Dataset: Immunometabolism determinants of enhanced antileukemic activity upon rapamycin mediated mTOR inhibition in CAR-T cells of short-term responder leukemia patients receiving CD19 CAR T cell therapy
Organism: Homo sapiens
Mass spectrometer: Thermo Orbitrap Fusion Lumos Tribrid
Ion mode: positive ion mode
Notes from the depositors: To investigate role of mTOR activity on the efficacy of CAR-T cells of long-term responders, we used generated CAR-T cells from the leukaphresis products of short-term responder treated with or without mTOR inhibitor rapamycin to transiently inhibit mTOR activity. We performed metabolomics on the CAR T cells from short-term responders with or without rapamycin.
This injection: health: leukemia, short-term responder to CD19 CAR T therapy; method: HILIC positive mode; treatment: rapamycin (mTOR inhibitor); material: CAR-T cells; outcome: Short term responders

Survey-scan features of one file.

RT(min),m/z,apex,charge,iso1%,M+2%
1.17,103.0753,1.1e6,-,-,-
1.17,460.2695,9.0e5,-,-,-
1.17,279.1227,6.7e5,-,-,-
1.17,385.3314,6.0e5,-,-,-
1.17,277.2162,5.2e5,-,-,-
1.17,147.0652,4.3e5,-,-,-
1.17,132.0807,4.0e5,-,-,-
1.17,256.2271,2.7e5,-,-,-
1.17,250.0253,2.5e5,-,-,-
1.18,614.4837,1.3e6,-,-,-
1.18,584.4730,1.3e6,-,-,-
1.18,628.4992,1.3e6,-,-,-
1.18,121.0648,1.1e6,-,-,-
1.18,425.3110,1.1e6,-,-,-
1.18,371.2793,6.9e5,-,-,-
1.18,311.1856,6.4e5,-,-,-
1.18,267.1955,5.0e5,-,-,-
1.18,456.3167,4.4e5,-,-,-
1.19,644.4941,1.5e6,-,-,-
1.19,367.2690,1.3e6,-,-,-
1.19,528.4100,1.2e6,-,-,-
1.19,309.2273,1.1e6,-,-,-
1.19,514.3583,7.3e5,-,-,-
1.19,672.5253,6.2e5,-,-,-
1.20,178.2877,1.6e6,-,-,-
1.20,792.5896,1.5e6,1,63,-
1.20,716.5575,1.5e6,1,33,-
1.20,84.6207,1.1e6,-,-,-
1.20,84.5108,9.9e5,-,-,-
1.20,822.6373,9.3e5,-,-,-
1.20,98.9841,8.9e5,-,-,-
1.20,802.6296,8.6e5,-,-,-
1.20,820.6212,8.1e5,-,-,-
1.20,700.5724,7.9e5,-,-,-
1.20,858.5990,7.8e5,-,-,-
1.20,251.1855,7.8e5,-,-,-
1.20,361.2740,6.9e5,-,-,-
1.20,738.5428,6.5e5,-,-,-
1.20,860.6134,6.4e5,-,-,-
1.20,742.5740,6.1e5,-,-,-
